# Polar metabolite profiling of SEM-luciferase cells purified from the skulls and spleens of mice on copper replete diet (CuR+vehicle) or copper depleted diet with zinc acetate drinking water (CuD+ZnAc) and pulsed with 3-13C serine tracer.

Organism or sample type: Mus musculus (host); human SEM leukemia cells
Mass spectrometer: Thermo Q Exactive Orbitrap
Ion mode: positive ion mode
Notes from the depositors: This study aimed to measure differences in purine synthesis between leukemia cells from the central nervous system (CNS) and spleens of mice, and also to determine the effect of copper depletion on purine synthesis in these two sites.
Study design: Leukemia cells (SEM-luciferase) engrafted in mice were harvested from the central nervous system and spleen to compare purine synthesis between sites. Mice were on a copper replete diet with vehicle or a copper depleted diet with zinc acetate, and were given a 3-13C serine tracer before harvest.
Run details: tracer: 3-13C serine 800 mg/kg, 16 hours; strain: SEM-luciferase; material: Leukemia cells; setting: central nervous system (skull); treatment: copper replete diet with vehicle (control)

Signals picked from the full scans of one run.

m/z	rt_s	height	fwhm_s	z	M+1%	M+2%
752.526	106	3.0e6	60	1	51	-
769.524	106	2.4e6	37	-	-	-
724.494	106	1.8e6	37	-	-	-
854.539	106	1.4e6	20	1	55	-
781.525	106	1.3e6	32	-	-	-
747.575	106	1.2e6	24	1	34	-
760.552	107	6.4e7	30	1	49	14
758.537	107	2.7e7	33	1	49	-
808.553	107	2.6e7	29	1	51	-
768.557	107	5.6e6	24	1	42	-
858.570	107	2.0e6	20	1	52	-
744.520	107	2.0e6	54	1	50	-
744.556	107	1.7e6	24	-	-	-
856.554	107	1.7e6	24	1	60	-
718.541	107	1.6e6	32	-	-	-
87.399	107	1.5e6	25	-	-	-
457.277	107	1.2e6	98	-	-	-
468.945	108	4.0e6	33	1	21	13
706.504	108	3.4e6	23	1	47	12
442.011	108	3.1e6	19	1	22	-
446.966	108	2.3e6	17	-	-	-
85.076	108	1.5e6	7	-	-	-
732.520	110	2.0e7	32	1	46	24
703.541	110	1.7e7	21	1	51	16
794.573	110	4.4e6	31	1	57	-
356.226	110	4.0e6	13	1	21	-
756.521	110	3.4e6	33	1	56	-
746.572	110	2.9e6	26	-	-	-
830.537	110	2.8e6	25	-	-	-
780.521	110	2.5e6	34	-	-	-
701.525	110	1.8e6	30	-	-	-
815.603	110	1.5e6	36	1	32	-
84.507	110	1.5e6	24	-	-	-
528.377	110	1.3e6	21	1	33	-
393.266	111	1.7e7	21	1	21	4
789.587	111	1.2e7	34	-	-	-
421.294	111	9.7e6	18	1	26	3
449.322	111	6.4e6	19	1	24	4
311.173	111	4.9e6	16	1	20	-
434.287	111	3.0e6	24	1	27	-
766.505	111	2.2e6	37	-	-	-
766.541	111	2.1e6	28	1	44	-
730.505	111	1.9e6	29	1	59	-
484.354	111	1.8e6	19	1	27	-
772.589	111	1.4e6	36	-	-	-
770.571	111	1.4e6	25	-	-	-
376.240	112	8.0e6	19	1	23	-
440.332	112	1.9e6	19	1	29	12
124.086	113	9.5e6	5	-	-	-
524.337	116	5.4e6	22	1	28	9
768.521	116	3.9e6	60	-	-	-
427.364	116	3.6e6	22	1	21	-
557.161	116	2.0e6	31	-	-	-
396.310	116	1.8e6	19	1	29	-
473.980	116	1.7e6	25	1	19	-
746.535	116	1.7e6	36	-	-	-
522.322	116	1.6e6	16	1	29	-
428.347	116	1.3e6	23	-	-	-
358.184	118	1.4e7	25	1	24	-
653.380	118	1.4e6	17	-	-	-
386.212	118	1.4e6	28	1	27	-
426.334	118	1.4e6	22	1	30	-
477.350	118	1.2e6	19	-	-	-
336.296	118	1.2e6	25	-	-	-
379.229	118	1.2e6	16	-	-	-
696.404	119	2.1e6	16	1	32	-
308.268	119	1.5e6	24	-	-	-
736.399	119	1.3e6	18	1	49	-
264.071	120	2.6e6	13	1	15	31
85.076	120	1.6e6	7	-	-	-
352.289	120	1.6e6	23	-	-	-
98.071	121	1.6e6	11	-	-	-
226.177	122	2.3e7	16	1	13	-
244.185	122	1.6e7	16	1	15	-
564.325	122	9.7e6	18	1	29	6
608.350	122	7.3e6	16	1	29	7
400.320	122	7.1e6	22	1	24	-
289.239	122	5.7e6	17	1	19	25
652.377	122	4.3e6	18	-	-	-
459.041	122	3.3e6	11	1	21	-
302.232	122	3.1e6	23	1	15	-
692.373	122	2.5e6	17	1	30	12
520.299	123	1.1e7	17	1	26	-
648.224	123	5.5e6	13	1	36	11
604.319	123	4.3e6	17	1	31	-
496.310	123	4.0e6	20	-	-	-
648.345	123	3.7e6	18	1	34	10
477.280	123	2.4e6	16	-	-	-
266.165	123	2.3e6	15	1	14	-
372.292	123	2.2e6	18	-	-	-
198.184	123	1.5e6	24	-	-	-
149.059	126	2.0e6	29	-	-	-
476.277	127	1.2e7	15	-	-	-
74.096	127	8.1e6	63	-	-	-
560.294	127	4.5e6	17	1	27	-
516.268	127	4.1e6	16	1	26	-
212.162	127	3.2e6	14	1	14	-
230.170	127	2.1e6	13	-	-	-
432.255	128	1.2e7	15	1	21	4
251.179	128	2.1e6	21	1	14	-
472.246	129	3.4e6	14	1	18	-
388.234	130	1.2e7	13	1	20	4
238.095	130	2.5e6	24	1	19	35
428.224	130	2.2e6	10	1	18	-
214.178	130	1.5e6	48	-	-	-
124.086	131	1.4e7	3	1	6	-
344.211	131	1.1e7	11	1	14	-
198.148	131	1.8e6	9	-	-	-
222.028	131	1.4e6	10	-	-	-
327.187	133	2.2e6	14	-	-	-
180.101	133	1.6e6	23	-	-	-
300.190	134	5.9e6	11	1	12	25
283.165	134	3.8e6	13	1	13	-
288.207	134	2.2e6	15	1	17	-
224.080	134	1.5e6	23	-	-	-
73.076	135	1.9e6	6	-	-	-
112.086	135	1.8e6	6	-	-	-
256.169	137	1.6e6	20	-	-	-
284.197	138	1.4e6	16	-	-	-
239.144	139	7.5e6	18	1	10	-
196.096	139	1.7e6	14	-	-	-
192.159	142	8.8e6	16	1	9	-
124.086	143	8.1e6	5	-	-	-
240.176	143	1.6e6	15	-	-	-
98.071	143	1.4e6	7	-	-	-
195.122	144	9.8e6	16	1	10	-
268.952	146	3.9e6	30	1	9	-
114.091	146	3.0e6	14	-	-	-
260.178	149	3.0e6	17	1	15	-
416.998	150	1.9e6	15	1	19	-
124.086	151	1.9e7	3	-	-	-
138.091	152	2.2e6	11	-	-	-
151.096	154	3.6e6	11	-	-	-
130.086	156	2.7e6	14	-	-	-
124.086	157	6.6e6	5	-	-	-
221.107	162	1.5e6	21	-	-	-
246.164	164	4.2e6	17	-	-	-
124.086	167	3.6e6	6	-	-	-
472.886	168	2.4e6	13	1	17	14
112.086	168	1.6e6	7	-	-	-
123.055	169	1.1e7	9	1	7	-
477.920	169	9.5e6	25	1	16	16
473.980	169	4.4e6	19	1	19	14
440.918	169	1.6e6	23	-	-	-
878.849	170	4.5e6	11	1	33	35
73.076	170	2.0e6	10	-	-	-
873.893	172	4.7e6	14	1	37	32
124.086	173	7.8e6	7	-	-	-
98.071	173	2.0e6	6	-	-	-
466.878	174	9.5e6	18	1	18	21
482.876	175	2.0e6	21	1	17	-
450.907	176	3.0e7	18	1	16	13
232.150	177	1.3e8	14	1	12	1
445.952	178	1.9e8	36	1	17	12
846.876	178	3.6e6	15	1	38	27
836.885	178	1.5e6	13	1	31	-
202.179	178	1.5e6	16	-	-	-
410.918	182	2.7e6	34	-	-	-
185.091	183	3.7e6	16	1	8	-
74.096	183	3.3e6	8	-	-	-
647.424	184	2.0e7	75	1	47	12
841.920	190	2.2e6	31	1	36	27
197.128	190	1.5e6	15	-	-	-
257.070	193	1.6e6	36	-	-	-
418.938	195	1.0e7	61	-	-	-
124.086	195	3.1e6	7	-	-	-
434.909	195	2.5e6	60	1	18	17
255.037	195	1.6e6	6	-	-	-
221.118	195	1.3e6	54	-	-	-
220.115	205	1.3e7	55	-	-	-
218.135	205	8.3e6	20	1	11	-
253.098	205	1.2e6	176	-	-	-
180.086	206	3.6e6	28	-	-	-
120.080	207	7.2e6	6	-	-	-
124.086	211	5.3e6	5	-	-	-
241.150	212	2.4e6	21	1	14	-
74.096	220	2.9e6	17	-	-	-
136.061	221	4.1e6	18	1	12	3
124.086	227	2.4e6	5	-	-	-
289.045	228	2.0e7	24	1	12	2
176.113	228	1.9e7	28	-	-	-
114.066	228	1.0e7	16	1	7	-
338.327	228	8.1e6	77	-	-	-
117.084	228	6.1e6	11	1	4	-
103.054	228	1.6e6	26	1	12	-
413.983	229	1.5e8	83	-	-	-
166.085	229	9.5e7	28	1	10	-
120.080	229	6.3e7	28	1	9	-
809.946	229	2.7e7	84	1	36	24
415.978	229	1.1e7	83	-	-	-
129.104	229	8.4e6	24	-	-	-
130.158	229	8.3e6	22	-	-	-
378.949	229	1.9e6	81	1	18	-
175.109	229	1.8e6	28	-	-	-
118.065	229	1.6e6	32	1	13	-
255.037	229	1.4e6	9	-	-	-
172.106	230	1.7e6	30	-	-	-
132.101	237	3.2e6	6	-	-	-
74.096	239	2.5e6	7	-	-	-
139.118	239	1.3e6	5	-	-	-
414.986	245	2.4e7	84	-	-	-
416.982	245	2.0e6	70	-	-	-
812.946	245	1.9e6	86	-	-	-
339.329	246	1.8e6	80	-	-	-
120.065	247	1.3e6	9	-	-	-
137.045	252	3.2e6	15	-	-	-
74.096	254	2.0e6	7	-	-	-
124.086	254	1.7e6	5	-	-	-
129.104	259	1.3e6	11	-	-	-
130.158	260	1.1e7	31	-	-	-
86.096	261	1.4e7	15	-	-	-
204.121	262	1.3e8	28	1	10	1
132.101	265	6.0e7	39	1	7	1
86.096	265	1.6e7	24	-	-	-
144.981	265	2.8e6	67	1	6	44
74.096	270	2.6e6	13	-	-	-
337.017	270	1.3e6	18	1	13	-
814.902	271	1.4e7	34	1	33	23
148.060	271	1.3e6	52	-	-	-
139.118	273	1.6e7	39	-	-	-
130.158	273	1.2e7	32	-	-	-
162.075	273	1.3e6	18	-	-	-
124.086	274	1.7e6	7	-	-	-
419.942	274	1.6e6	36	-	-	-
118.081	276	3.9e6	9	1	4	-
92.110	276	3.0e6	36	-	-	-
118.120	278	1.3e6	9	-	-	-
118.081	279	4.2e6	11	-	-	-
150.058	279	3.5e6	6	-	-	-
263.068	281	2.7e6	29	1	15	-
118.052	281	1.5e6	10	-	-	-
245.059	281	1.3e6	28	-	-	-
118.086	284	6.5e8	24	1	0	-
119.089	284	4.0e7	24	1	2	-
235.161	285	1.6e6	17	1	11	-
118.089	287	3.4e6	25	1	13	5
118.120	289	1.4e6	9	-	-	-
176.139	291	4.5e6	22	-	-	-
74.096	292	2.8e6	8	-	-	-
120.080	292	2.3e6	44	-	-	-
104.052	292	2.1e6	22	-	-	-
199.107	294	1.5e6	21	-	-	-
188.070	296	3.4e7	22	1	12	1
133.031	296	6.5e6	14	1	8	7
146.059	296	1.7e6	21	1	11	-
216.131	296	1.4e6	22	-	-	-
150.058	297	3.4e7	23	1	6	5
205.095	297	2.7e7	22	1	12	-
138.048	297	4.1e6	10	-	-	-
88.075	297	1.7e6	16	-	-	-
156.071	298	1.3e7	24	-	-	-
119.089	301	8.1e6	5	-	-	-
120.065	322	3.0e6	47	1	5	-
130.158	323	2.9e7	21	1	8	-
102.054	323	3.1e6	35	1	6	-
450.907	325	1.6e6	33	1	17	16
148.096	328	3.8e6	23	-	-	-
74.096	328	2.5e6	52	-	-	-
130.086	332	8.1e6	20	1	6	-
104.070	332	1.7e6	21	1	7	-
124.086	340	2.1e6	51	1	8	-
146.117	344	1.8e6	12	1	9	-
72.080	346	5.5e6	24	1	5	-
88.112	346	2.2e6	83	-	-	-
178.122	346	2.1e6	53	-	-	-
124.099	347	2.8e6	24	-	-	-
116.070	352	1.9e8	8	-	-	-
241.150	353	3.9e6	22	1	15	-
836.886	353	1.9e6	18	1	39	27
102.127	355	1.5e7	14	1	7	-
116.066	357	1.9e6	11	-	-	-
88.112	358	3.4e6	16	-	-	-
122.084	359	1.0e7	29	-	-	-
158.153	359	7.3e6	20	1	10	-
228.083	359	2.5e6	5	-	-	-
116.070	360	2.9e8	20	1	0	-
117.073	360	1.8e7	29	1	7	-
70.065	360	5.7e6	18	1	6	-
230.182	367	3.2e6	24	1	14	-
136.075	368	4.8e6	5	-	-	-
116.074	368	1.8e6	24	-	-	-
139.050	370	1.5e6	17	-	-	-
194.047	370	1.3e6	17	-	-	-
70.065	373	4.5e6	13	-	-	-
145.099	373	2.9e6	6	-	-	-
478.145	373	1.7e6	16	2	55	-
116.067	373	1.7e6	5	-	-	-
263.068	374	7.3e7	20	1	10	2
170.092	374	4.1e7	16	1	8	1
245.059	374	2.2e7	18	1	11	1
378.120	374	1.2e7	20	1	17	-
88.112	374	7.0e6	11	-	-	-
74.096	374	3.9e6	31	-	-	-
115.039	374	3.1e6	18	-	-	-
124.086	374	1.9e6	5	-	-	-
229.150	374	1.8e6	23	1	16	-
321.115	375	2.5e6	18	1	14	-
90.091	375	1.7e6	14	-	-	-
182.080	377	7.3e7	16	1	10	-
136.075	377	1.8e7	14	1	9	-
165.054	377	1.8e7	15	1	9	-
123.043	377	7.4e6	15	1	8	-
147.043	377	4.0e6	9	1	11	6
119.049	377	3.8e6	15	1	10	-
174.084	377	3.4e6	15	-	-	-
192.108	378	1.6e7	15	-	-	-
145.099	378	3.7e6	6	-	-	-
188.100	378	1.4e6	14	-	-	-
285.048	380	1.0e7	17	-	-	-
444.124	381	2.4e6	14	1	19	-
74.096	382	3.9e6	13	-	-	-
176.139	382	2.3e6	32	-	-	-
161.091	383	1.3e6	14	-	-	-
227.052	383	1.3e6	20	-	-	-
124.086	384	8.7e6	5	1	6	-
112.087	385	1.5e6	5	-	-	-
457.278	386	1.6e6	95	-	-	-
371.094	386	1.5e6	16	1	18	-
162.118	386	1.4e6	14	-	-	-
162.112	390	2.6e8	22	1	7	1
721.473	390	2.0e6	99	-	-	-
146.117	391	7.9e7	22	1	8	-
444.354	391	2.4e6	89	-	-	-
112.086	391	1.5e6	7	-	-	-
162.106	392	1.5e6	8	-	-	-
74.096	393	3.6e6	6	-	-	-
124.086	396	7.3e6	5	-	-	-
385.109	397	5.1e6	18	1	19	4
88.112	398	1.0e7	41	-	-	-
175.107	401	2.6e6	20	1	7	-
122.084	404	1.9e6	46	-	-	-
166.052	405	2.7e6	18	1	7	6
810.102	408	1.6e6	20	-	-	-
104.070	411	9.0e6	18	1	4	-
74.096	411	4.3e6	28	-	-	-
647.424	412	6.7e6	79	1	46	-
113.107	412	2.1e6	119	-	-	-
276.135	412	2.0e6	32	-	-	-
247.052	413	4.3e7	31	1	7	-
318.991	413	2.0e7	21	1	12	-
269.032	413	1.2e7	29	-	-	-
173.020	413	2.5e6	30	-	-	-
362.104	414	1.3e6	17	1	16	-
98.984	415	1.3e6	32	-	-	-
122.081	416	8.2e6	20	1	4	-
322.998	416	5.5e6	21	-	-	-
320.987	416	1.6e6	21	1	11	-
192.049	419	4.1e6	28	1	8	-
313.980	429	1.2e6	36	-	-	-
292.000	431	7.8e6	36	-	-	-
333.022	431	2.2e6	36	-	-	-
247.134	436	1.4e6	20	-	-	-
130.158	437	7.6e6	67	1	9	-
148.096	437	2.4e6	22	-	-	-
252.138	437	1.6e6	15	1	13	-
235.088	438	8.0e7	14	1	8	1
136.061	439	3.8e6	8	1	13	-
403.110	439	2.1e6	9	1	15	-
254.063	439	1.6e6	35	1	14	-
191.102	441	6.6e6	20	-	-	-
74.096	441	4.5e6	20	-	-	-
232.038	441	2.5e6	13	-	-	-
205.066	441	1.7e6	9	-	-	-
226.177	442	1.8e6	86	-	-	-
213.096	443	1.6e6	25	-	-	-
323.050	445	1.6e6	14	1	16	-
212.093	446	2.1e7	31	-	-	-
174.039	446	5.9e6	16	-	-	-
338.327	447	8.7e6	17	1	25	-
74.096	447	6.0e6	5	-	-	-
274.084	449	4.1e6	15	1	15	-
179.040	449	2.3e6	26	-	-	-
283.040	449	1.4e6	27	-	-	-
287.034	450	1.6e6	25	-	-	-
721.021	450	1.2e6	26	-	-	-
133.068	451	6.1e6	8	-	-	-
336.039	452	3.9e6	26	-	-	-
177.043	452	2.5e6	26	-	-	-
340.031	453	6.7e6	27	-	-	-
114.054	453	2.7e6	19	-	-	-
90.055	454	1.5e7	6	-	-	-
412.094	454	4.4e6	11	1	16	-
292.093	454	1.3e6	17	-	-	-
342.028	455	2.2e6	26	-	-	-
442.102	455	1.5e6	23	-	-	-
411.098	455	1.3e6	10	-	-	-
132.065	457	1.2e8	18	1	5	1
110.071	457	5.8e6	9	-	-	-
310.101	457	2.5e6	15	1	17	-
338.036	458	7.0e6	27	-	-	-
86.060	458	4.4e6	17	-	-	-
719.024	458	4.0e6	24	-	-	-
501.023	458	2.9e6	23	-	-	-
285.037	458	2.5e6	26	-	-	-
391.033	458	2.1e6	24	-	-	-
158.153	458	1.8e6	14	-	-	-
132.076	459	6.4e8	18	1	0	1
713.033	459	2.0e7	26	1	11	80
711.036	459	1.8e7	26	1	11	-
441.137	459	1.2e7	15	-	-	-
